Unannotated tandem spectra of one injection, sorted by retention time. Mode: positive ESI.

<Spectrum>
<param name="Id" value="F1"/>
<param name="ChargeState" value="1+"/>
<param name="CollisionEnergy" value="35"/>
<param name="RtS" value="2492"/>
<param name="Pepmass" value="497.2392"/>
<peak_list>
<pt mz="263.093" intensity="100"/>
<pt mz="264.131" intensity="28"/>
</peak_list>
</Spectrum>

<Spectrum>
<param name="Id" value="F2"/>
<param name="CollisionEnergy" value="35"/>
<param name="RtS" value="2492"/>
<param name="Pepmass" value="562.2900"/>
<peak_list>
<pt mz="187.090" intensity="39"/>
<pt mz="245.233" intensity="3"/>
<pt mz="334.168" intensity="70"/>
<pt mz="376.289" intensity="14"/>
<pt mz="427.237" intensity="8"/>
<pt mz="455.210" intensity="39"/>
<pt mz="473.310" intensity="26"/>
<pt mz="526.410" intensity="7"/>
<pt mz="543.668" intensity="11"/>
<pt mz="544.405" intensity="100"/>
</peak_list>
</Spectrum>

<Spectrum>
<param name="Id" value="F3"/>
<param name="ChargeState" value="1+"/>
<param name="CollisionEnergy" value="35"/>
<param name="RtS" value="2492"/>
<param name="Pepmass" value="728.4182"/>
<peak_list>
<pt mz="413.236" intensity="5"/>
<pt mz="414.307" intensity="7"/>
<pt mz="498.237" intensity="4"/>
<pt mz="499.275" intensity="10"/>
<pt mz="500.355" intensity="6"/>
<pt mz="544.471" intensity="45"/>
<pt mz="545.381" intensity="100"/>
<pt mz="546.357" intensity="52"/>
<pt mz="597.397" intensity="19"/>
<pt mz="598.360" intensity="66"/>
<pt mz="599.358" intensity="38"/>
<pt mz="711.319" intensity="7"/>
<pt mz="712.414" intensity="12"/>
</peak_list>
</Spectrum>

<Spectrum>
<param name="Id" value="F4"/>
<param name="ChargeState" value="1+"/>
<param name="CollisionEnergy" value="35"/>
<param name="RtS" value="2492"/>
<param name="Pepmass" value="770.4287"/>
<peak_list>
<pt mz="245.997" intensity="10"/>
<pt mz="368.198" intensity="15"/>
<pt mz="396.029" intensity="14"/>
<pt mz="411.308" intensity="6"/>
<pt mz="413.196" intensity="7"/>
<pt mz="414.311" intensity="15"/>
<pt mz="480.343" intensity="6"/>
<pt mz="481.164" intensity="32"/>
<pt mz="482.177" intensity="19"/>
<pt mz="498.460" intensity="22"/>
<pt mz="499.270" intensity="13"/>
<pt mz="508.524" intensity="15"/>
<pt mz="526.255" intensity="100"/>
<pt mz="527.295" intensity="97"/>
<pt mz="544.154" intensity="8"/>
<pt mz="545.198" intensity="6"/>
<pt mz="547.395" intensity="7"/>
<pt mz="636.427" intensity="9"/>
<pt mz="640.504" intensity="9"/>
<pt mz="665.668" intensity="13"/>
<pt mz="734.081" intensity="6"/>
<pt mz="753.407" intensity="32"/>
</peak_list>
</Spectrum>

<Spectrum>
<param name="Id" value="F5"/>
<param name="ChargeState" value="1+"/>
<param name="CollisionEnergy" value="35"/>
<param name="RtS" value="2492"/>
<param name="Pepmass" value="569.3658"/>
<peak_list>
<pt mz="213.185" intensity="5"/>
<pt mz="230.100" intensity="100"/>
<pt mz="263.113" intensity="19"/>
<pt mz="264.196" intensity="4"/>
<pt mz="343.273" intensity="25"/>
<pt mz="357.356" intensity="8"/>
<pt mz="426.289" intensity="8"/>
<pt mz="437.290" intensity="7"/>
<pt mz="438.385" intensity="3"/>
<pt mz="486.571" intensity="3"/>
<pt mz="495.080" intensity="3"/>
<pt mz="550.328" intensity="7"/>
<pt mz="551.300" intensity="13"/>
<pt mz="552.325" intensity="10"/>
<pt mz="559.716" intensity="5"/>
<pt mz="560.471" intensity="3"/>
</peak_list>
</Spectrum>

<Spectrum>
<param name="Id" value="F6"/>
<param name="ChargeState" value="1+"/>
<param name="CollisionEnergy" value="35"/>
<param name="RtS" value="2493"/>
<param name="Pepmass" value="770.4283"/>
<peak_list>
<pt mz="245.164" intensity="13"/>
<pt mz="300.294" intensity="4"/>
<pt mz="358.176" intensity="7"/>
<pt mz="367.069" intensity="4"/>
<pt mz="385.091" intensity="3"/>
<pt mz="395.103" intensity="9"/>
<pt mz="413.115" intensity="22"/>
<pt mz="480.361" intensity="4"/>
<pt mz="481.243" intensity="17"/>
<pt mz="498.395" intensity="16"/>
<pt mz="508.188" intensity="13"/>
<pt mz="526.254" intensity="100"/>
<pt mz="544.218" intensity="9"/>
<pt mz="623.375" intensity="3"/>
<pt mz="752.510" intensity="8"/>
</peak_list>
</Spectrum>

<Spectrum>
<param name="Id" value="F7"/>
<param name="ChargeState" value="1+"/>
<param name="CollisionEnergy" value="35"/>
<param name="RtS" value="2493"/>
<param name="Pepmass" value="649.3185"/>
<peak_list>
<pt mz="187.102" intensity="4"/>
<pt mz="316.186" intensity="12"/>
<pt mz="334.201" intensity="5"/>
<pt mz="418.289" intensity="3"/>
<pt mz="435.256" intensity="34"/>
<pt mz="445.170" intensity="6"/>
<pt mz="449.141" intensity="3"/>
<pt mz="463.154" intensity="100"/>
<pt mz="503.300" intensity="8"/>
<pt mz="560.400" intensity="10"/>
<pt mz="631.354" intensity="19"/>
</peak_list>
</Spectrum>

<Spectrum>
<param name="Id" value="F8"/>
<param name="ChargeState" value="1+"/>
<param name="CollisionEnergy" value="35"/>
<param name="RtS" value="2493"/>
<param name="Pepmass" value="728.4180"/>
<peak_list>
<pt mz="413.219" intensity="5"/>
<pt mz="414.235" intensity="6"/>
<pt mz="498.326" intensity="4"/>
<pt mz="499.376" intensity="11"/>
<pt mz="544.358" intensity="36"/>
<pt mz="545.353" intensity="100"/>
<pt mz="546.342" intensity="32"/>
<pt mz="580.220" intensity="3"/>
<pt mz="597.489" intensity="22"/>
<pt mz="598.353" intensity="61"/>
<pt mz="599.435" intensity="23"/>
<pt mz="711.354" intensity="8"/>
<pt mz="712.362" intensity="8"/>
</peak_list>
</Spectrum>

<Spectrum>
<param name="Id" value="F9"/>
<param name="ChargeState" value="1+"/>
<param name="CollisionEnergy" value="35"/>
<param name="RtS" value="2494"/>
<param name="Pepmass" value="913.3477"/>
<peak_list>
<pt mz="387.247" intensity="14"/>
<pt mz="412.218" intensity="16"/>
<pt mz="430.193" intensity="14"/>
<pt mz="509.188" intensity="27"/>
<pt mz="527.184" intensity="24"/>
<pt mz="545.244" intensity="25"/>
<pt mz="563.319" intensity="17"/>
<pt mz="662.140" intensity="13"/>
<pt mz="669.352" intensity="13"/>
<pt mz="673.316" intensity="21"/>
<pt mz="681.265" intensity="13"/>
<pt mz="690.250" intensity="83"/>
<pt mz="691.306" intensity="79"/>
<pt mz="700.396" intensity="72"/>
<pt mz="701.505" intensity="66"/>
<pt mz="708.312" intensity="84"/>
<pt mz="709.388" intensity="60"/>
<pt mz="754.183" intensity="61"/>
<pt mz="755.405" intensity="62"/>
<pt mz="780.400" intensity="13"/>
<pt mz="894.397" intensity="59"/>
<pt mz="895.494" intensity="100"/>
</peak_list>
</Spectrum>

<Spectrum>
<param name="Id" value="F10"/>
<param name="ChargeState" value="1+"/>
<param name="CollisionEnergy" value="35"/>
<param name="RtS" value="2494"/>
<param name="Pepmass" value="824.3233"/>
<peak_list>
<pt mz="528.248" intensity="22"/>
<pt mz="561.360" intensity="23"/>
<pt mz="619.491" intensity="29"/>
<pt mz="636.538" intensity="24"/>
<pt mz="637.353" intensity="37"/>
<pt mz="641.407" intensity="32"/>
<pt mz="659.116" intensity="90"/>
<pt mz="677.400" intensity="27"/>
<pt mz="692.297" intensity="33"/>
<pt mz="693.280" intensity="32"/>
<pt mz="708.427" intensity="18"/>
<pt mz="731.569" intensity="32"/>
<pt mz="736.888" intensity="18"/>
<pt mz="757.682" intensity="25"/>
<pt mz="762.817" intensity="20"/>
<pt mz="779.303" intensity="19"/>
<pt mz="787.375" intensity="21"/>
<pt mz="791.416" intensity="98"/>
<pt mz="792.268" intensity="73"/>
<pt mz="805.492" intensity="100"/>
<pt mz="806.482" intensity="68"/>
<pt mz="807.344" intensity="23"/>
</peak_list>
</Spectrum>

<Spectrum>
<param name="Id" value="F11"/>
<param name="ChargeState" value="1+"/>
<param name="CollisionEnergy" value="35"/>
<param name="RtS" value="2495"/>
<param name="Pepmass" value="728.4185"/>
<peak_list>
<pt mz="413.300" intensity="8"/>
<pt mz="498.298" intensity="11"/>
<pt mz="544.348" intensity="100"/>
<pt mz="579.401" intensity="4"/>
<pt mz="597.339" intensity="63"/>
<pt mz="710.406" intensity="8"/>
</peak_list>
</Spectrum>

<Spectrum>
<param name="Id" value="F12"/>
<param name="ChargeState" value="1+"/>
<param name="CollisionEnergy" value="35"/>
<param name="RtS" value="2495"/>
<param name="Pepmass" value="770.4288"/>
<peak_list>
<pt mz="245.013" intensity="5"/>
<pt mz="300.056" intensity="3"/>
<pt mz="358.258" intensity="8"/>
<pt mz="367.245" intensity="5"/>
<pt mz="368.194" intensity="5"/>
<pt mz="385.222" intensity="5"/>
<pt mz="395.124" intensity="6"/>
<pt mz="413.234" intensity="21"/>
<pt mz="480.588" intensity="6"/>
<pt mz="481.404" intensity="9"/>
<pt mz="498.332" intensity="20"/>
<pt mz="508.161" intensity="8"/>
<pt mz="526.255" intensity="100"/>
<pt mz="544.250" intensity="5"/>
<pt mz="752.426" intensity="5"/>
</peak_list>
</Spectrum>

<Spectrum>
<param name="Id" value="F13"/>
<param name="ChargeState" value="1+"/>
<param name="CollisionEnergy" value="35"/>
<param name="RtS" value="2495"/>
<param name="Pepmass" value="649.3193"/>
<peak_list>
<pt mz="316.210" intensity="13"/>
<pt mz="334.251" intensity="5"/>
<pt mz="418.258" intensity="5"/>
<pt mz="435.181" intensity="26"/>
<pt mz="445.144" intensity="7"/>
<pt mz="449.203" intensity="3"/>
<pt mz="463.137" intensity="100"/>
<pt mz="503.147" intensity="7"/>
<pt mz="560.377" intensity="12"/>
<pt mz="631.270" intensity="14"/>
</peak_list>
</Spectrum>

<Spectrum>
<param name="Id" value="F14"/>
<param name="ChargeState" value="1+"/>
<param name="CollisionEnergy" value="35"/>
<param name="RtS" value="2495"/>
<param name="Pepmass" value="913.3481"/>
<peak_list>
<pt mz="395.275" intensity="10"/>
<pt mz="509.288" intensity="13"/>
<pt mz="545.368" intensity="13"/>
<pt mz="550.404" intensity="16"/>
<pt mz="563.316" intensity="18"/>
<pt mz="669.225" intensity="20"/>
<pt mz="690.360" intensity="37"/>
<pt mz="691.347" intensity="19"/>
<pt mz="700.484" intensity="100"/>
<pt mz="701.556" intensity="16"/>
<pt mz="708.325" intensity="39"/>
<pt mz="709.425" intensity="15"/>
<pt mz="736.866" intensity="13"/>
<pt mz="753.056" intensity="11"/>
<pt mz="754.341" intensity="35"/>
<pt mz="755.358" intensity="17"/>
<pt mz="797.246" intensity="11"/>
<pt mz="818.277" intensity="11"/>
<pt mz="846.455" intensity="10"/>
<pt mz="877.462" intensity="15"/>
<pt mz="894.594" intensity="31"/>
<pt mz="895.495" intensity="32"/>
</peak_list>
</Spectrum>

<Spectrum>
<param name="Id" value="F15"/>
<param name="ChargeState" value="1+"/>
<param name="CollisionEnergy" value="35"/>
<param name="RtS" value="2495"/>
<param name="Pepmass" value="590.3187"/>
<peak_list>
<pt mz="199.116" intensity="3"/>
<pt mz="263.242" intensity="100"/>
<pt mz="328.133" intensity="6"/>
<pt mz="363.314" intensity="3"/>
<pt mz="374.198" intensity="12"/>
<pt mz="392.265" intensity="44"/>
<pt mz="425.214" intensity="3"/>
<pt mz="440.290" intensity="6"/>
<pt mz="457.555" intensity="3"/>
<pt mz="458.261" intensity="12"/>
<pt mz="459.371" intensity="3"/>
<pt mz="518.519" intensity="3"/>
<pt mz="553.299" intensity="5"/>
<pt mz="571.385" intensity="27"/>
<pt mz="572.346" intensity="15"/>
<pt mz="580.694" intensity="3"/>
</peak_list>
</Spectrum>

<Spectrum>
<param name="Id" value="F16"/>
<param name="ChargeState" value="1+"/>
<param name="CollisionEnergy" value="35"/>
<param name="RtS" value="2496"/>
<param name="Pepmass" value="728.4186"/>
<peak_list>
<pt mz="413.294" intensity="8"/>
<pt mz="480.335" intensity="3"/>
<pt mz="498.338" intensity="10"/>
<pt mz="544.336" intensity="100"/>
<pt mz="579.300" intensity="4"/>
<pt mz="597.415" intensity="63"/>
<pt mz="710.406" intensity="7"/>
</peak_list>
</Spectrum>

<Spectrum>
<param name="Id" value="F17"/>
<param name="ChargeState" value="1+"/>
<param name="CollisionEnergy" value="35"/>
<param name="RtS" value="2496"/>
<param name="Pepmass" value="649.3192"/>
<peak_list>
<pt mz="316.146" intensity="12"/>
<pt mz="334.250" intensity="4"/>
<pt mz="390.139" intensity="4"/>
<pt mz="418.244" intensity="5"/>
<pt mz="435.197" intensity="28"/>
<pt mz="445.186" intensity="8"/>
<pt mz="449.209" intensity="3"/>
<pt mz="463.150" intensity="100"/>
<pt mz="475.197" intensity="4"/>
<pt mz="503.192" intensity="9"/>
<pt mz="560.346" intensity="8"/>
<pt mz="631.327" intensity="15"/>
</peak_list>
</Spectrum>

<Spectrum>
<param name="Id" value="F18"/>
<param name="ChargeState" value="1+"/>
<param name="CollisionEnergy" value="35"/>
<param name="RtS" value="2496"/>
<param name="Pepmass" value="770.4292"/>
<peak_list>
<pt mz="245.175" intensity="9"/>
<pt mz="299.803" intensity="4"/>
<pt mz="395.229" intensity="5"/>
<pt mz="413.250" intensity="19"/>
<pt mz="480.409" intensity="5"/>
<pt mz="481.223" intensity="12"/>
<pt mz="498.359" intensity="24"/>
<pt mz="508.347" intensity="7"/>
<pt mz="526.332" intensity="100"/>
<pt mz="544.164" intensity="3"/>
<pt mz="623.538" intensity="5"/>
<pt mz="657.492" intensity="3"/>
<pt mz="721.945" intensity="3"/>
<pt mz="740.217" intensity="5"/>
<pt mz="752.541" intensity="8"/>
<pt mz="753.318" intensity="3"/>
</peak_list>
</Spectrum>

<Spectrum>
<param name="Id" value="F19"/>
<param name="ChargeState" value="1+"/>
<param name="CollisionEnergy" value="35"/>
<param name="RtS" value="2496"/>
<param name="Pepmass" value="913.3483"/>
<peak_list>
<pt mz="527.417" intensity="26"/>
<pt mz="532.399" intensity="6"/>
<pt mz="550.778" intensity="7"/>
<pt mz="558.597" intensity="6"/>
<pt mz="563.386" intensity="8"/>
<pt mz="644.111" intensity="9"/>
<pt mz="663.679" intensity="7"/>
<pt mz="672.376" intensity="10"/>
<pt mz="690.277" intensity="34"/>
<pt mz="691.393" intensity="18"/>
<pt mz="700.447" intensity="100"/>
<pt mz="701.467" intensity="9"/>
<pt mz="708.409" intensity="28"/>
<pt mz="709.377" intensity="19"/>
<pt mz="754.274" intensity="36"/>
<pt mz="755.273" intensity="21"/>
<pt mz="781.615" intensity="6"/>
<pt mz="820.411" intensity="8"/>
<pt mz="876.616" intensity="8"/>
<pt mz="877.318" intensity="16"/>
<pt mz="894.542" intensity="38"/>
<pt mz="895.445" intensity="26"/>
</peak_list>
</Spectrum>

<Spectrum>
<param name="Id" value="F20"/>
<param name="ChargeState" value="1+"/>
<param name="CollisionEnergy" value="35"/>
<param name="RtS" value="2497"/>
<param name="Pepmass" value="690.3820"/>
<peak_list>
<pt mz="226.072" intensity="7"/>
<pt mz="391.249" intensity="100"/>
<pt mz="490.259" intensity="10"/>
<pt mz="525.287" intensity="6"/>
<pt mz="671.606" intensity="3"/>
<pt mz="672.423" intensity="7"/>
</peak_list>
</Spectrum>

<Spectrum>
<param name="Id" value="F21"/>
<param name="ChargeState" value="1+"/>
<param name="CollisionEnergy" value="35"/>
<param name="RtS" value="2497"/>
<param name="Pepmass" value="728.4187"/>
<peak_list>
<pt mz="413.227" intensity="7"/>
<pt mz="480.320" intensity="4"/>
<pt mz="498.350" intensity="10"/>
<pt mz="544.346" intensity="100"/>
<pt mz="579.430" intensity="4"/>
<pt mz="597.341" intensity="64"/>
<pt mz="710.352" intensity="7"/>
</peak_list>
</Spectrum>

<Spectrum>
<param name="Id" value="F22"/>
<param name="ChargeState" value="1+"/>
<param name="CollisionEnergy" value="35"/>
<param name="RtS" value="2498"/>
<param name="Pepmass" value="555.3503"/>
<peak_list>
<pt mz="197.106" intensity="9"/>
<pt mz="328.262" intensity="100"/>
<pt mz="407.077" intensity="19"/>
<pt mz="424.318" intensity="7"/>
<pt mz="440.338" intensity="3"/>
<pt mz="520.266" intensity="6"/>
<pt mz="537.372" intensity="99"/>
<pt mz="538.327" intensity="17"/>
</peak_list>
</Spectrum>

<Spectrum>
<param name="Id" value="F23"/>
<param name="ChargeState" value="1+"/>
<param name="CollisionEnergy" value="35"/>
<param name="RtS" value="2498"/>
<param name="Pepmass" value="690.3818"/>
<peak_list>
<pt mz="226.067" intensity="8"/>
<pt mz="374.368" intensity="3"/>
<pt mz="391.242" intensity="100"/>
<pt mz="490.269" intensity="9"/>
<pt mz="525.316" intensity="6"/>
<pt mz="672.432" intensity="8"/>
</peak_list>
</Spectrum>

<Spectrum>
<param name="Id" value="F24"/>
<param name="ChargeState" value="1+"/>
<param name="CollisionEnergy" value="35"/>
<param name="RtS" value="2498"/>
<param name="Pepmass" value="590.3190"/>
<peak_list>
<pt mz="199.077" intensity="4"/>
<pt mz="263.121" intensity="100"/>
<pt mz="328.131" intensity="9"/>
<pt mz="357.261" intensity="5"/>
<pt mz="374.266" intensity="14"/>
<pt mz="392.303" intensity="41"/>
<pt mz="425.335" intensity="4"/>
<pt mz="440.197" intensity="5"/>
<pt mz="457.305" intensity="6"/>
<pt mz="458.273" intensity="19"/>
<pt mz="459.262" intensity="4"/>
<pt mz="553.263" intensity="5"/>
<pt mz="554.350" intensity="3"/>
<pt mz="571.332" intensity="36"/>
<pt mz="572.348" intensity="20"/>
<pt mz="580.292" intensity="5"/>
</peak_list>
</Spectrum>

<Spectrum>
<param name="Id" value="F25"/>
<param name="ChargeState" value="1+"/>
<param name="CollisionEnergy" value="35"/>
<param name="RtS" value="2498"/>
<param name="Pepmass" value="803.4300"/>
<peak_list>
<pt mz="541.467" intensity="3"/>
<pt mz="605.327" intensity="100"/>
<pt mz="654.427" intensity="4"/>
<pt mz="672.327" intensity="4"/>
<pt mz="686.338" intensity="8"/>
<pt mz="767.452" intensity="3"/>
<pt mz="785.473" intensity="5"/>
</peak_list>
</Spectrum>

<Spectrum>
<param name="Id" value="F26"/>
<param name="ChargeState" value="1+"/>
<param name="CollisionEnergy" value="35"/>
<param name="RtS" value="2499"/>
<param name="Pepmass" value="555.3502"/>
<peak_list>
<pt mz="197.109" intensity="7"/>
<pt mz="328.234" intensity="92"/>
<pt mz="379.195" intensity="4"/>
<pt mz="407.048" intensity="19"/>
<pt mz="424.236" intensity="8"/>
<pt mz="440.246" intensity="3"/>
<pt mz="520.241" intensity="5"/>
<pt mz="537.376" intensity="100"/>
<pt mz="538.254" intensity="15"/>
</peak_list>
</Spectrum>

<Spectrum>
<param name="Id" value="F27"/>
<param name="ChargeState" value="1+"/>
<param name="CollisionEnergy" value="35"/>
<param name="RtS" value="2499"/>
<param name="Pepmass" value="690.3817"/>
<peak_list>
<pt mz="226.148" intensity="8"/>
<pt mz="374.388" intensity="4"/>
<pt mz="391.222" intensity="100"/>
<pt mz="490.371" intensity="9"/>
<pt mz="525.381" intensity="4"/>
<pt mz="672.417" intensity="7"/>
</peak_list>
</Spectrum>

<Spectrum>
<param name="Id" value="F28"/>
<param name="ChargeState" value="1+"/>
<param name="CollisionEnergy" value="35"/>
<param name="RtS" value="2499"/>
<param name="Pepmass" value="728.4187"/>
<peak_list>
<pt mz="413.234" intensity="7"/>
<pt mz="480.322" intensity="3"/>
<pt mz="498.308" intensity="10"/>
<pt mz="544.320" intensity="100"/>
<pt mz="545.426" intensity="23"/>
<pt mz="579.365" intensity="3"/>
<pt mz="597.337" intensity="65"/>
<pt mz="598.359" intensity="17"/>
<pt mz="710.402" intensity="8"/>
</peak_list>
</Spectrum>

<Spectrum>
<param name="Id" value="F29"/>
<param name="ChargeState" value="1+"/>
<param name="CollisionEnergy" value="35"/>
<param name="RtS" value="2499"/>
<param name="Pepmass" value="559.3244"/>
<peak_list>
<pt mz="260.208" intensity="58"/>
<pt mz="296.256" intensity="5"/>
<pt mz="300.184" intensity="58"/>
<pt mz="413.173" intensity="100"/>
<pt mz="428.379" intensity="3"/>
<pt mz="446.263" intensity="4"/>
<pt mz="540.392" intensity="7"/>
<pt mz="541.295" intensity="9"/>
<pt mz="542.453" intensity="3"/>
</peak_list>
</Spectrum>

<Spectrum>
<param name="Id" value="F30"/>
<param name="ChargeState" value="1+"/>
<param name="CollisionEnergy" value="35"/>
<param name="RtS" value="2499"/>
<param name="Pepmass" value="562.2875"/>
<peak_list>
<pt mz="187.029" intensity="39"/>
<pt mz="188.020" intensity="4"/>
<pt mz="245.079" intensity="4"/>
<pt mz="334.202" intensity="63"/>
<pt mz="335.312" intensity="11"/>
<pt mz="376.168" intensity="12"/>
<pt mz="427.159" intensity="4"/>
<pt mz="455.148" intensity="27"/>
<pt mz="456.216" intensity="8"/>
<pt mz="473.284" intensity="18"/>
<pt mz="474.388" intensity="4"/>
<pt mz="526.239" intensity="6"/>
<pt mz="544.266" intensity="100"/>
<pt mz="545.369" intensity="34"/>
</peak_list>
</Spectrum>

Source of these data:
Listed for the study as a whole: food metagenome, blank sample
MS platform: LTQ-FT (Thermo Fisher Scientific)
Sample: organism: food metagenome; food: Natto
Study: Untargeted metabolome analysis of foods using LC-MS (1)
